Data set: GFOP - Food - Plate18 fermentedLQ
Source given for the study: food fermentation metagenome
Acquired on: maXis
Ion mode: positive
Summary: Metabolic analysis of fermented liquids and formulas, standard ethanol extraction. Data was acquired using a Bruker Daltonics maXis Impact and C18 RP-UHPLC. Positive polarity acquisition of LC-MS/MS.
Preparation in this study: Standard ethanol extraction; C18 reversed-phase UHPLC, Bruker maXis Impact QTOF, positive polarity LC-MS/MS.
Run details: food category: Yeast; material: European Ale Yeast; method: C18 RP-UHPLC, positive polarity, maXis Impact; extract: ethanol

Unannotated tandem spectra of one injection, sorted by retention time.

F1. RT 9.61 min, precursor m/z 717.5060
```
99.0801 140
108.0867 102
115.0739 95
117.0905 562
157.1048 234
157.1213 287
175.1318 607
186.1252 194
233.1763 432
291.2174 102
313.2001 207
331.2078 290
371.2403 148
389.2525 760
390.2532 127
447.2928 1000
448.2978 125
503.3228 123
505.3345 736
506.3387 243
561.3622 109
563.3740 706
564.3757 276
575.5007 121
621.4183 577
622.4230 219
679.4617 458
680.4687 152
```

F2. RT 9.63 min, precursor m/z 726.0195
```
99.0821 154
117.0911 863
157.1034 405
157.1235 264
175.1338 675
184.0726 283
186.1236 333
215.1496 250
233.1749 484
244.1650 214
313.1984 343
331.2087 424
371.2424 152
389.2501 952
390.2517 215
447.2927 1000
448.2964 351
503.3183 168
505.3346 997
506.3364 321
561.3591 209
563.3752 936
564.3783 262
621.4170 781
622.4200 218
661.4468 164
679.4583 628
680.4638 171
```

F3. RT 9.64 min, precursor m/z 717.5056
```
99.0814 165
108.0859 113
115.0751 151
117.0913 634
157.1037 178
157.1212 224
175.1329 525
186.1238 197
233.1747 235
313.1983 240
331.2097 331
371.2415 155
389.2507 772
390.2539 164
429.2824 115
445.2776 108
447.2924 1000
448.2985 246
503.3176 118
505.3338 943
506.3374 240
561.3608 123
563.3753 653
564.3790 199
621.4186 651
622.4227 165
679.4591 378
680.4618 154
```

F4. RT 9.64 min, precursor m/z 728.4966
```
117.0909 15
157.1025 7
175.1334 13
186.1234 11
215.1435 6
233.1745 8
313.1984 8
331.2042 6
389.2506 24
390.2535 5
447.2928 30
448.2951 7
505.3345 32
506.3357 9
563.3763 26
564.3786 8
621.4191 21
622.4207 7
679.4613 13
680.4661 5
728.4965 1000
```

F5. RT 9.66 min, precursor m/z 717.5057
```
99.0803 125
115.0758 146
117.0913 627
157.1038 171
157.1219 223
175.1330 486
186.1239 178
233.1742 234
313.1980 234
331.2084 309
371.2405 165
389.2510 787
390.2540 162
429.2824 109
445.2770 98
447.2923 1000
448.2960 253
503.3199 120
505.3352 849
506.3374 200
561.3605 118
563.3762 724
564.3808 207
619.4020 105
621.4178 563
622.4213 176
679.4593 385
680.4630 146
```

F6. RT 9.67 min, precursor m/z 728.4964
```
117.0909 11
157.1039 9
175.1333 12
186.1236 7
233.1747 6
313.2006 6
331.2103 8
389.2508 24
447.2926 26
448.2979 7
505.3350 26
506.3388 7
563.3746 21
564.3806 6
621.4175 18
622.4214 6
679.4603 13
680.4625 5
728.4963 1000
```

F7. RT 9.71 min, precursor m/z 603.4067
```
582.8864 26
603.4062 1000
```

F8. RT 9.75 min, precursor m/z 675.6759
```
83.0870 82
95.0863 99
97.1017 50
111.1175 44
114.0919 36
123.1174 34
125.0976 65
125.1309 40
135.1201 66
139.1113 51
142.1217 47
149.1350 52
163.1513 36
181.1610 35
184.0737 926
185.0730 86
198.1864 62
226.2166 54
254.2493 37
303.3054 113
304.3040 35
321.3158 170
322.3136 36
337.1047 41
338.3416 1000
339.3453 205
418.2556 39
```

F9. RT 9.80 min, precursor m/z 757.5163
```
87.0454 6
99.0814 6
117.0907 22
157.1041 9
175.1323 19
186.1237 10
215.1473 9
233.1742 7
313.1972 9
331.2072 9
389.2487 24
429.2823 5
447.2915 29
448.2977 8
505.3330 28
506.3338 9
563.3726 19
564.3735 7
621.4152 20
622.4186 7
679.4553 18
680.4629 8
737.5005 12
757.5159 1000
```

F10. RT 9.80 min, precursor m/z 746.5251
```
108.0865 165
115.0753 205
117.0902 872
157.1046 267
157.1217 303
175.1316 467
184.0733 224
186.1234 213
233.1720 406
313.1973 295
331.2071 409
371.2394 227
389.2492 805
390.2525 198
447.2918 1000
448.2960 270
505.3339 889
506.3374 235
547.4706 183
561.3565 163
563.3746 780
564.3786 194
621.4153 772
622.4231 194
679.4577 591
680.4631 268
737.4979 396
738.5033 175
```

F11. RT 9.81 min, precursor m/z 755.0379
```
99.0818 184
117.0920 701
157.1047 316
157.1194 237
175.1316 524
186.1234 403
215.1444 221
233.1744 450
244.1655 152
273.1819 197
313.1972 307
331.2104 266
371.2406 193
389.2492 721
390.2523 198
447.2931 1000
448.2929 189
503.3196 127
505.3344 901
506.3362 408
563.3787 906
564.3768 238
619.3999 139
621.4144 676
622.4221 266
679.4564 703
680.4664 153
737.5000 397
```

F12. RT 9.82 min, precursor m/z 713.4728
```
87.0451 21
117.0897 17
157.1041 7
157.1238 12
175.1321 22
184.0707 10
200.1239 8
215.1683 7
233.1748 7
284.8103 8
319.2094 8
331.2079 15
389.2505 32
417.2455 13
447.2943 33
475.2946 9
505.3364 30
563.3758 26
621.4185 20
622.4164 11
632.4258 14
632.9278 9
677.4376 7
679.4619 17
690.4692 27
690.9618 15
691.4650 7
713.4729 1000
```
